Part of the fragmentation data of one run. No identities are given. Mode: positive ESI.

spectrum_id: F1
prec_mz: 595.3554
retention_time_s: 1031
mz_array: [96.0555, 102.0669, 125.0569, 132.9901, 133.0846, 135.0783, 151.0757, 155.0759, 165.1142, 200.1021, 257.1377, 271.1508, 303.1456, 312.3231, 331.1674, 394.8489, 420.0665, 441.1616, 455.1144, 498.4105, 523.2698, 524.2814, 530.5850, 559.8090, 593.5334, 595.3568]
intensity_array: [63, 117, 43, 45, 37, 42, 43, 46, 41, 47, 30, 55, 21, 18, 33, 30, 34, 22, 29, 32, 20, 22, 21, 45, 32, 1000]

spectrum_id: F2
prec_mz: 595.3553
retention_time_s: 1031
mz_array: [71.0844, 72.0884, 80.9497, 85.0997, 124.0826, 149.0979, 156.0747, 162.9743, 165.0979, 169.0864, 177.1150, 186.0880, 193.1251, 194.1261, 230.1087, 259.1121, 267.1547, 286.1316, 289.1583, 295.9242, 341.8500, 347.1733, 352.2522, 359.2048, 421.1276, 453.2244, 518.2179, 595.3556]
intensity_array: [44, 47, 83, 26, 53, 25, 30, 30, 35, 31, 35, 26, 29, 29, 37, 23, 31, 38, 24, 24, 25, 30, 45, 31, 25, 31, 35, 1000]

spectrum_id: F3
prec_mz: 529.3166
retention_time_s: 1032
mz_array: [71.0833, 73.0282, 88.9758, 98.0340, 117.0917, 126.0650, 132.0809, 133.0860, 135.1148, 136.0626, 146.0980, 155.0995, 156.0764, 157.0237, 177.1109, 184.1055, 210.1267, 220.9335, 260.9015, 271.1502, 343.1732, 348.8841, 357.2086, 375.2008, 439.2407, 487.2295, 512.4306, 529.3162]
intensity_array: [35, 34, 33, 35, 34, 54, 31, 42, 38, 43, 28, 30, 23, 26, 41, 21, 41, 24, 24, 53, 37, 33, 21, 35, 37, 22, 30, 1000]

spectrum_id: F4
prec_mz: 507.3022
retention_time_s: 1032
mz_array: [80.0532, 87.0425, 89.0588, 90.0630, 91.0518, 120.0043, 121.0641, 147.0859, 159.1027, 161.0176, 163.0042, 201.1077, 202.9539, 211.0965, 259.1475, 303.1384, 316.1763, 331.1660, 333.1777, 363.9547, 371.1582, 372.1660, 375.1977, 403.9169, 435.2235, 456.2814, 505.5406, 507.3020]
intensity_array: [20, 56, 58, 30, 46, 48, 56, 47, 58, 40, 43, 25, 28, 27, 25, 27, 33, 24, 33, 23, 25, 25, 54, 25, 24, 39, 22, 1000]

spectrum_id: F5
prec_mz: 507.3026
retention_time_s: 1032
mz_array: [57.0704, 86.1032, 89.0584, 106.9493, 133.0847, 141.0524, 173.0965, 186.0835, 194.1103, 199.0933, 209.1163, 229.1607, 255.1792, 271.1530, 287.1470, 332.9601, 334.2605, 346.0652, 346.7880, 365.1469, 371.1580, 379.8118, 391.2067, 410.3045, 451.2427, 452.2267, 507.3025]
intensity_array: [61, 43, 189, 31, 81, 35, 35, 22, 27, 40, 17, 20, 23, 73, 20, 23, 22, 23, 19, 14, 51, 35, 16, 22, 18, 19, 1000]

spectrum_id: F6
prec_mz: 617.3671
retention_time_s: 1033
mz_array: [56.0485, 71.0842, 73.0271, 74.0296, 89.0591, 96.0539, 127.1461, 132.1037, 133.0860, 156.9567, 162.9448, 198.1264, 199.1248, 227.1269, 243.1234, 248.2170, 271.1505, 287.1895, 298.9183, 306.9070, 347.1788, 412.8541, 426.2102, 463.2487, 491.2857, 551.3248, 606.8784, 617.3662]
intensity_array: [47, 72, 45, 60, 123, 48, 21, 24, 68, 40, 50, 30, 45, 37, 44, 35, 39, 53, 32, 41, 46, 40, 44, 32, 37, 35, 22, 1000]

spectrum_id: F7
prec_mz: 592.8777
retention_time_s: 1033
mz_array: [57.0686, 71.0836, 85.1032, 89.0599, 90.9744, 93.0731, 95.0483, 122.0700, 133.0833, 135.0062, 144.0775, 165.0900, 166.0906, 201.1049, 232.1269, 248.2096, 254.1415, 303.1340, 314.6718, 363.1746, 399.0987, 413.1024, 430.9529, 448.8365, 451.2315, 551.3062, 573.3952, 592.8840]
intensity_array: [1000, 312, 296, 424, 232, 296, 392, 216, 424, 248, 376, 368, 808, 296, 384, 288, 312, 192, 288, 192, 184, 360, 168, 368, 192, 176, 240, 224]

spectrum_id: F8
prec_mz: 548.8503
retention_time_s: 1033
mz_array: [45.0313, 71.0840, 84.0820, 85.0993, 87.0497, 89.0602, 102.0690, 107.0510, 121.0637, 127.1495, 131.0834, 133.0882, 140.9009, 144.0780, 166.0965, 177.1132, 196.0942, 200.0933, 210.1160, 216.0933, 225.1300, 247.2061, 291.2294, 479.2682, 525.2841, 530.2097, 539.2812, 540.3397]
intensity_array: [301, 712, 307, 458, 261, 1000, 418, 222, 307, 229, 418, 471, 235, 255, 353, 281, 235, 190, 216, 190, 190, 268, 399, 235, 196, 196, 242, 222]

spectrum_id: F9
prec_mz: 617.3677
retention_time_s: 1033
mz_array: [58.0400, 71.0857, 73.0633, 87.0524, 89.0596, 131.0711, 142.9387, 155.0988, 158.9626, 165.0901, 166.0940, 175.0977, 186.0857, 206.8977, 207.1410, 214.1186, 244.1277, 271.1478, 288.1499, 291.2331, 396.2309, 441.2427, 457.2094, 463.8316, 482.0476, 551.3387, 552.7675, 617.3691]
intensity_array: [76, 77, 36, 62, 86, 42, 45, 51, 45, 56, 36, 41, 38, 38, 51, 54, 50, 50, 48, 39, 44, 51, 48, 36, 36, 44, 42, 1000]

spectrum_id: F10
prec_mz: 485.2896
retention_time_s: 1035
mz_array: [45.0330, 68.0208, 85.1014, 88.9535, 89.0590, 93.0693, 96.0554, 97.0253, 97.0642, 121.0687, 125.0709, 144.0759, 156.0709, 156.9535, 162.1268, 165.1123, 170.1190, 184.1073, 188.1059, 235.1335, 259.1193, 285.9537, 288.9214, 333.1930, 387.8001, 407.2053, 442.7446, 485.2914]
intensity_array: [16, 21, 26, 20, 23, 17, 23, 23, 25, 24, 16, 26, 23, 44, 22, 30, 22, 18, 25, 20, 26, 24, 16, 21, 20, 19, 18, 1000]

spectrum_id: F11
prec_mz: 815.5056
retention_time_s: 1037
mz_array: [45.0321, 97.0377, 135.0018, 135.0935, 142.0615, 155.0677, 169.0842, 171.0595, 199.0950, 200.1039, 209.1089, 215.0859, 226.9458, 281.0042, 290.8992, 301.1613, 347.1680, 366.0714, 387.1338, 479.2413, 521.3261, 535.3091, 729.4044, 730.4035, 743.4170, 744.4097, 767.7112, 815.5056]
intensity_array: [71, 43, 42, 59, 95, 79, 40, 53, 61, 45, 46, 52, 43, 40, 42, 61, 48, 46, 48, 55, 49, 43, 79, 62, 62, 40, 55, 1000]

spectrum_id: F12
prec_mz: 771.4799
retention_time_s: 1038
mz_array: [96.0538, 130.0606, 141.0520, 155.0736, 164.9836, 171.0618, 175.0332, 179.0002, 180.9836, 186.0863, 194.9993, 195.9992, 210.9383, 211.1122, 214.1149, 226.9486, 234.1936, 261.0681, 319.1602, 331.1718, 419.2344, 463.2518, 476.9208, 523.2791, 578.2198, 685.3663, 769.5162, 771.4804]
intensity_array: [44, 36, 34, 34, 77, 72, 37, 76, 44, 38, 53, 52, 41, 34, 41, 35, 37, 36, 34, 55, 60, 44, 42, 41, 35, 107, 38, 1000]

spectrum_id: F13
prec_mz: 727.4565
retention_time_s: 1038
mz_array: [83.0092, 99.0438, 106.9504, 111.0413, 126.0668, 127.0379, 140.0770, 142.0613, 155.0676, 156.0748, 157.0820, 171.0644, 175.1254, 199.0918, 215.0906, 228.1302, 248.0269, 284.8834, 301.1608, 362.9174, 376.2090, 507.2815, 515.1116, 641.3461, 642.3584, 666.8086, 725.4528, 727.4561]
intensity_array: [45, 33, 28, 30, 48, 28, 47, 58, 104, 28, 65, 54, 40, 39, 24, 27, 25, 25, 28, 46, 25, 38, 35, 61, 37, 31, 33, 1000]

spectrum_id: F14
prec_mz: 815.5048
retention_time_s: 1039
mz_array: [68.0215, 90.9755, 98.0332, 112.0481, 119.0072, 125.0589, 142.0593, 156.0766, 164.9214, 171.0649, 199.0965, 271.1501, 287.1445, 288.1521, 331.1771, 348.1716, 388.2173, 391.1934, 403.2234, 435.2130, 481.2493, 551.2982, 567.3041, 595.3354, 664.7181, 729.4022, 730.3989, 815.5041]
intensity_array: [31, 29, 34, 55, 35, 35, 36, 31, 30, 88, 29, 37, 31, 36, 47, 61, 29, 66, 32, 30, 29, 32, 36, 41, 29, 39, 44, 1000]

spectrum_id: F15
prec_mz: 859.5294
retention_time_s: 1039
mz_array: [72.0875, 98.9189, 127.0399, 128.0616, 139.0692, 140.0781, 155.0720, 156.0764, 185.9940, 198.9754, 199.0901, 200.1010, 202.9277, 238.8722, 243.1173, 256.9693, 257.1323, 271.1492, 299.2005, 436.2180, 437.2518, 523.8085, 568.3093, 679.7444, 689.6765, 773.4149, 829.4808, 859.5299]
intensity_array: [43, 43, 67, 39, 37, 51, 37, 41, 43, 34, 40, 48, 34, 35, 57, 44, 38, 49, 34, 52, 41, 37, 38, 38, 35, 39, 38, 1000]

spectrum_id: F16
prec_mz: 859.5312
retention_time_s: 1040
mz_array: [68.0098, 89.0599, 98.0332, 111.0406, 127.0378, 139.0731, 142.0590, 155.0701, 170.0910, 171.0628, 183.0965, 184.1092, 199.1010, 222.1441, 225.1124, 238.1083, 243.1198, 287.1426, 331.1725, 391.1917, 403.2298, 405.2024, 435.2230, 507.2685, 679.9933, 773.4235, 787.4912, 859.5326]
intensity_array: [132, 174, 105, 95, 211, 147, 413, 142, 132, 76, 126, 79, 92, 82, 89, 97, 92, 103, 140, 121, 87, 82, 74, 132, 79, 140, 71, 1000]

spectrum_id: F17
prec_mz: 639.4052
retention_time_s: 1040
mz_array: [68.0225, 71.0849, 85.0988, 112.0545, 126.0652, 127.0345, 128.9553, 155.0661, 156.0777, 199.0965, 214.0065, 222.9099, 342.8383, 347.1702, 369.0482, 376.2029, 378.8495, 390.8558, 403.8632, 444.8878, 463.2239, 463.2516, 496.4054, 503.2801, 553.3058, 554.2941, 581.1059, 639.4038]
intensity_array: [49, 71, 81, 35, 76, 36, 47, 38, 101, 150, 46, 35, 35, 76, 55, 66, 38, 33, 46, 49, 36, 46, 35, 35, 46, 38, 41, 1000]

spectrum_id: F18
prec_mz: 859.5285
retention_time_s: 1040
mz_array: [87.0427, 90.9770, 142.0592, 158.9626, 170.0904, 181.0218, 199.0457, 215.0216, 227.1269, 228.1255, 303.1419, 317.1554, 331.1677, 346.1512, 360.2065, 380.7988, 382.9173, 426.7733, 479.2521, 502.2885, 508.2773, 523.2714, 577.1234, 595.3320, 681.4870, 686.9183, 773.4192, 859.5325]
intensity_array: [105, 76, 114, 82, 120, 122, 108, 128, 96, 70, 85, 87, 70, 73, 99, 87, 99, 93, 70, 73, 73, 67, 105, 108, 73, 73, 125, 1000]

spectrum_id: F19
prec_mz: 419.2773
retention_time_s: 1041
mz_array: [97.9704, 101.0019, 124.9904, 142.0662, 156.9559, 178.0137, 235.1344, 306.1731, 383.2162, 419.2760]
intensity_array: [66, 100, 28, 58, 70, 56, 36, 43, 26, 1000]

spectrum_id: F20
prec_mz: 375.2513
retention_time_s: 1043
mz_array: [72.0431, 83.0851, 95.0849, 98.9836, 109.0996, 120.9590, 140.1541, 142.9402, 143.0748, 157.0921, 176.8859, 249.1050, 375.2516]
intensity_array: [77, 101, 92, 117, 110, 77, 101, 114, 64, 83, 83, 107, 1000]

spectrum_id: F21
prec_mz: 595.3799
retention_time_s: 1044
mz_array: [68.0221, 69.0712, 89.0571, 98.0356, 111.0425, 112.0499, 121.0671, 127.0385, 129.9875, 139.0781, 142.0614, 161.0197, 165.0979, 165.1141, 174.1299, 199.0946, 243.1230, 307.1507, 307.2213, 343.1275, 403.8950, 466.7923, 523.2756, 527.2796, 539.2875, 595.3798]
intensity_array: [26, 35, 26, 30, 29, 111, 29, 34, 10, 23, 54, 20, 33, 13, 9, 23, 17, 9, 12, 10, 14, 12, 19, 12, 16, 1000]

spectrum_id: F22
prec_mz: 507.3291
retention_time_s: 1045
mz_array: [59.0479, 68.0222, 91.0590, 112.0506, 184.0739, 207.1590, 212.0581, 212.1464, 214.1075, 236.9167, 247.0557, 247.2014, 255.9353, 259.1172, 280.8586, 309.2100, 359.2164, 392.2044, 429.3153, 507.3301]
intensity_array: [34, 47, 33, 89, 42, 30, 38, 42, 31, 41, 18, 24, 38, 17, 34, 28, 42, 31, 52, 1000]

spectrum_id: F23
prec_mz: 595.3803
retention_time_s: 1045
mz_array: [67.0132, 83.0116, 98.9195, 112.0489, 140.0804, 155.0723, 188.1439, 225.1110, 226.9511, 230.1130, 254.2085, 327.2097, 344.9074, 351.2317, 412.8227, 464.7947, 468.1411, 469.6794, 470.2433, 593.3872, 595.3810]
intensity_array: [60, 114, 67, 53, 47, 46, 61, 68, 61, 40, 53, 49, 49, 47, 47, 40, 60, 30, 42, 63, 1000]

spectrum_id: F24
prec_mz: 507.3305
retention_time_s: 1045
mz_array: [59.0481, 81.0308, 124.9996, 142.0594, 155.0692, 156.9568, 171.0607, 172.1117, 184.0732, 271.0500, 293.2122, 381.1834, 421.3779, 429.3236, 430.3222, 507.3293]
intensity_array: [17, 47, 46, 41, 81, 26, 46, 33, 23, 40, 21, 27, 25, 53, 31, 1000]

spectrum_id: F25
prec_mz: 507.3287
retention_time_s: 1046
mz_array: [83.0082, 97.0735, 102.0663, 111.0411, 133.0860, 142.0574, 177.1088, 184.0712, 193.1604, 202.9093, 215.0861, 232.8574, 240.8700, 276.9125, 350.2488, 424.1954, 430.3234, 435.2361, 505.3414, 507.3290]
intensity_array: [33, 35, 44, 44, 52, 47, 72, 66, 35, 63, 39, 33, 41, 35, 36, 28, 33, 36, 41, 1000]

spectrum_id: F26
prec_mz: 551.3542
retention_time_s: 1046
mz_array: [55.0528, 58.0714, 67.0142, 86.0973, 92.9804, 127.0452, 135.0025, 136.9301, 146.0602, 184.8930, 185.1535, 198.0808, 212.2108, 273.0867, 278.9949, 291.9347, 353.0355, 414.1232, 433.2373, 473.3476, 479.2614, 485.7924, 504.2755, 551.3546]
intensity_array: [47, 47, 50, 55, 35, 43, 40, 55, 38, 38, 33, 60, 43, 28, 48, 43, 35, 33, 52, 38, 28, 62, 58, 1000]

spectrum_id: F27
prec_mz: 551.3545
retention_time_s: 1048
mz_array: [67.0538, 85.1001, 147.0770, 151.1317, 172.1098, 210.0481, 213.1070, 244.9197, 248.1260, 301.1378, 310.8755, 337.1034, 346.8812, 426.3139, 504.3339, 551.3524]
intensity_array: [78, 128, 98, 145, 132, 78, 98, 64, 74, 57, 47, 78, 61, 64, 112, 1000]

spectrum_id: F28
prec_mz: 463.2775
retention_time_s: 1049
mz_array: [64.9760, 89.0588, 118.9228, 119.0375, 127.0378, 133.0861, 138.1030, 164.9205, 170.0976, 174.9551, 224.9487, 347.1785, 348.2016, 383.6665, 463.2783]
intensity_array: [164, 207, 117, 169, 99, 122, 164, 183, 141, 169, 136, 99, 113, 141, 1000]

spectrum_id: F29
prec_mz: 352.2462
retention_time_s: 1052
mz_array: [61.0096, 69.0681, 80.9481, 81.0181, 82.0242, 85.1029, 90.9771, 93.0683, 94.0257, 99.0643, 100.0652, 108.0424, 111.0774, 117.0081, 120.0827, 122.0563, 123.0670, 125.0988, 150.0889, 151.0987, 156.9559, 165.1117, 194.1161, 195.1227, 206.9943, 213.1553, 221.1147, 306.2422]
intensity_array: [77, 56, 59, 1000, 123, 76, 83, 74, 335, 141, 57, 69, 59, 74, 57, 116, 108, 61, 192, 84, 76, 128, 419, 74, 56, 106, 69, 69]

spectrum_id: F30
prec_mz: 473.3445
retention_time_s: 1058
mz_array: [64.9785, 82.9481, 100.1138, 206.1181, 221.1422, 256.0772, 268.9798, 280.9094, 315.1214, 352.1428, 473.3444]
intensity_array: [64, 92, 89, 45, 58, 26, 41, 34, 30, 49, 1000]

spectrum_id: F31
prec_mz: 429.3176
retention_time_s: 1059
mz_array: [59.0605, 60.0430, 80.9501, 81.0186, 90.9761, 98.9191, 101.0736, 158.9644, 165.1141, 166.0528, 169.0156, 172.9268, 226.9507, 231.1993, 371.1675, 372.1566, 429.3192]
intensity_array: [75, 92, 45, 63, 312, 57, 139, 57, 51, 122, 57, 71, 61, 61, 55, 57, 1000]

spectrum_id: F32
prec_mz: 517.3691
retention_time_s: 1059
mz_array: [80.9474, 82.0725, 118.0649, 133.0880, 146.0595, 158.9625, 165.9266, 184.9872, 187.0863, 189.1037, 201.0913, 237.1100, 400.1772, 515.8132, 517.3721]
intensity_array: [50, 54, 56, 43, 46, 110, 39, 46, 39, 39, 35, 46, 32, 39, 1000]

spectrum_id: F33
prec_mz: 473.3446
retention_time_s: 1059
mz_array: [59.0489, 80.9495, 128.9550, 166.0908, 174.0896, 185.1676, 207.9689, 236.1453, 269.0747, 290.8326, 303.1420, 305.1644, 310.1554, 317.1607, 330.1277, 397.2506, 406.1907, 413.2160, 456.3658, 473.3461]
intensity_array: [114, 98, 76, 129, 57, 57, 63, 54, 98, 79, 82, 76, 50, 76, 60, 120, 107, 73, 142, 1000]

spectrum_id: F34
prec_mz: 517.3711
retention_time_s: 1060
mz_array: [132.0647, 169.0566, 170.9973, 189.1016, 226.9502, 297.1056, 303.2103, 322.8601, 365.0021, 456.2551, 515.4286, 517.3695]
intensity_array: [33, 54, 46, 31, 48, 44, 43, 65, 28, 43, 76, 1000]

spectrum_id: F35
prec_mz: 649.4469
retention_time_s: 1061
mz_array: [87.0408, 90.9796, 110.0618, 134.0876, 194.1150, 240.8746, 245.0717, 288.9272, 306.8969, 321.1701, 329.1707, 339.1897, 368.2180, 419.8540, 424.8815, 429.8028, 441.8228, 512.2667, 513.2812, 568.0526, 649.4467]
intensity_array: [75, 92, 61, 121, 72, 49, 98, 69, 81, 55, 78, 110, 64, 81, 52, 61, 69, 64, 90, 78, 1000]

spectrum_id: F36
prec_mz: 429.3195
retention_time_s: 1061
mz_array: [74.0215, 80.0550, 90.9760, 101.0697, 148.0418, 158.9611, 159.8525, 166.0527, 187.1415, 194.1127, 196.1154, 224.9348, 226.9534, 230.0761, 242.1762, 294.9788, 297.1343, 387.2535, 429.3176]
intensity_array: [34, 109, 134, 48, 34, 30, 28, 92, 39, 60, 39, 76, 81, 35, 55, 41, 25, 42, 1000]

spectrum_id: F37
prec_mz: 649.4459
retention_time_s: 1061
mz_array: [57.0679, 90.9755, 124.0796, 148.0764, 166.1184, 177.1112, 188.1057, 190.9208, 194.1153, 215.0943, 220.9420, 221.9399, 229.1492, 243.0352, 262.8993, 319.2307, 321.1707, 344.1776, 380.8933, 473.0682, 483.1116, 500.7788, 509.3942, 521.1581, 522.6938, 613.4058, 647.4226, 649.4482]
intensity_array: [96, 154, 80, 83, 65, 49, 158, 65, 100, 49, 65, 58, 58, 76, 89, 85, 47, 69, 56, 56, 58, 69, 56, 76, 125, 56, 74, 1000]

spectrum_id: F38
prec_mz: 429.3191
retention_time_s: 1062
mz_array: [59.0606, 80.9516, 90.9741, 101.0709, 127.0856, 137.0076, 148.0439, 156.9554, 158.9640, 161.0773, 166.0516, 187.1474, 220.9305, 224.9432, 226.9509, 255.1689, 281.2585, 295.2204, 357.1713, 429.3186]
intensity_array: [115, 115, 85, 46, 68, 46, 59, 83, 63, 127, 105, 68, 102, 88, 149, 61, 61, 41, 61, 1000]

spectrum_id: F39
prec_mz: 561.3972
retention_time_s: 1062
mz_array: [71.0835, 90.9815, 174.9055, 220.9309, 222.9147, 226.0713, 285.0003, 288.9201, 288.9967, 289.1636, 323.9768, 352.2405, 384.8114, 434.3764, 449.0624, 481.8038, 559.8422, 561.3986]
intensity_array: [66, 56, 69, 98, 71, 47, 69, 137, 64, 56, 59, 64, 51, 42, 76, 103, 61, 1000]

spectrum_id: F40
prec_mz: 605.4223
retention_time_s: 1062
mz_array: [80.9464, 89.0614, 118.0500, 133.0898, 220.9371, 229.1404, 234.1318, 277.1415, 281.0959, 322.2525, 324.2703, 339.2845, 351.1769, 366.0015, 470.8420, 489.2284, 544.3658, 593.7269, 603.3976, 605.4208]
intensity_array: [51, 120, 55, 70, 49, 76, 82, 63, 40, 57, 51, 34, 70, 55, 34, 44, 34, 32, 49, 1000]

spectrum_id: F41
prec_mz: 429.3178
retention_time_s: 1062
mz_array: [80.9470, 90.9765, 101.0711, 156.9509, 158.9640, 184.9885, 194.1152, 216.1437, 224.9410, 226.9463, 256.8911, 257.1022, 292.9253, 349.6545, 371.2617, 378.2129, 429.3187]
intensity_array: [32, 232, 135, 55, 147, 61, 85, 40, 61, 93, 95, 42, 48, 55, 65, 71, 1000]

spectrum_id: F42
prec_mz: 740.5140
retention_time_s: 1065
mz_array: [55.0555, 57.0687, 71.0833, 81.0712, 83.0859, 98.1044, 109.1040, 120.9663, 158.9624, 164.0085, 165.0134, 195.0021, 198.1067, 224.9409, 386.8036, 415.2239, 549.4851, 577.5205, 588.7709, 599.4869, 599.5056, 600.5358, 616.3498, 628.6866, 654.7960, 697.4763, 698.4757, 740.5204]
intensity_array: [119, 156, 145, 194, 156, 81, 119, 304, 72, 1000, 78, 110, 75, 87, 107, 81, 107, 249, 96, 154, 110, 72, 84, 136, 78, 223, 258, 449]

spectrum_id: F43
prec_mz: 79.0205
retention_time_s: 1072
mz_array: [46.9925, 48.9727, 54.4965, 58.3260, 61.0097, 62.0162, 62.9891, 63.5550, 63.9973, 65.9927, 79.0211]
intensity_array: [196, 85, 125, 91, 130, 80, 150, 51, 1000, 89, 109]

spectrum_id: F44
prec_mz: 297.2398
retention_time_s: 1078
mz_array: [46.0655, 59.0478, 74.0643, 74.0949, 85.1001, 120.9241, 123.1177, 142.9401, 156.1394, 164.0260, 297.2411]
intensity_array: [633, 550, 267, 1000, 633, 533, 333, 517, 500, 533, 667]

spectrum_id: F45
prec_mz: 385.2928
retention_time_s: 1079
mz_array: [70.0640, 110.0718, 132.1058, 137.0712, 162.0112, 179.1124, 194.1163, 385.2924]
intensity_array: [37, 26, 35, 28, 14, 27, 14, 1000]

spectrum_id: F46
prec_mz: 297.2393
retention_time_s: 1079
mz_array: [74.0952, 108.0457, 170.9679, 235.1329, 251.1391, 297.2373]
intensity_array: [1000, 554, 230, 406, 284, 338]

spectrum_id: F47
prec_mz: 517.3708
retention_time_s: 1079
mz_array: [133.0864, 166.0656, 187.0833, 189.1040, 289.1272, 385.1776, 386.1899, 515.3191, 517.3715]
intensity_array: [31, 61, 72, 159, 31, 65, 47, 40, 1000]

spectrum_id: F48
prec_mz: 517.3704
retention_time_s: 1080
mz_array: [134.0931, 171.0961, 189.0647, 214.9134, 289.1025, 315.0088, 383.1674, 385.1740, 390.9353, 449.2863, 497.7572, 517.3709]
intensity_array: [92, 95, 61, 85, 61, 36, 39, 54, 75, 85, 75, 1000]

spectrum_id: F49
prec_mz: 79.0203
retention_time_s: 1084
mz_array: [46.9935, 47.9663, 62.0179, 63.9973, 64.9696, 67.9918, 79.0198]
intensity_array: [72, 136, 112, 1000, 70, 53, 527]

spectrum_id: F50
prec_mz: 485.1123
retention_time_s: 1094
mz_array: [57.0337, 80.9478, 86.1047, 95.0842, 135.0836, 150.0897, 155.0118, 156.1395, 156.9516, 160.0373, 165.1161, 173.0220, 177.1131, 194.9790, 212.9675, 226.0681, 239.2378, 272.8536, 284.8756, 313.2740, 314.2722, 351.8941, 485.1124]
intensity_array: [139, 101, 62, 101, 67, 73, 56, 69, 62, 71, 77, 44, 38, 44, 34, 60, 71, 62, 46, 232, 34, 75, 1000]

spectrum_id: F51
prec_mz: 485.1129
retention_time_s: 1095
mz_array: [57.0700, 67.0141, 80.9481, 81.0311, 83.0839, 101.0615, 111.1154, 133.0895, 155.0131, 156.9516, 176.0701, 177.1113, 182.0969, 184.9847, 244.9790, 258.2505, 260.1649, 283.0493, 295.1369, 302.8936, 313.2784, 313.9816, 314.2800, 359.0659, 385.1711, 453.4243, 485.1125]
intensity_array: [38, 28, 18, 23, 29, 30, 31, 29, 34, 28, 20, 29, 28, 19, 16, 15, 20, 18, 15, 28, 139, 13, 55, 13, 20, 36, 1000]

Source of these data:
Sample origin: Pseudomonas aeruginosa
Acquired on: timsTOF Pro
Preparation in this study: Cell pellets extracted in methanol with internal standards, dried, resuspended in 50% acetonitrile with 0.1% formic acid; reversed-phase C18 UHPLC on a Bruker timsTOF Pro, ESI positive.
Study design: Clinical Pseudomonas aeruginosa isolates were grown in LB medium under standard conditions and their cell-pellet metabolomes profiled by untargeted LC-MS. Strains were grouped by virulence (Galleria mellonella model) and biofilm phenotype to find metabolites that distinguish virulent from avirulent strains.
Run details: material: bacterial cell pellet; extract: methanol; strain: isolate MHH17767; medium: LB medium; method: reversed-phase C18 LC-MS, ESI positive, timsTOF Pro; time: grown to OD600 about 2
Data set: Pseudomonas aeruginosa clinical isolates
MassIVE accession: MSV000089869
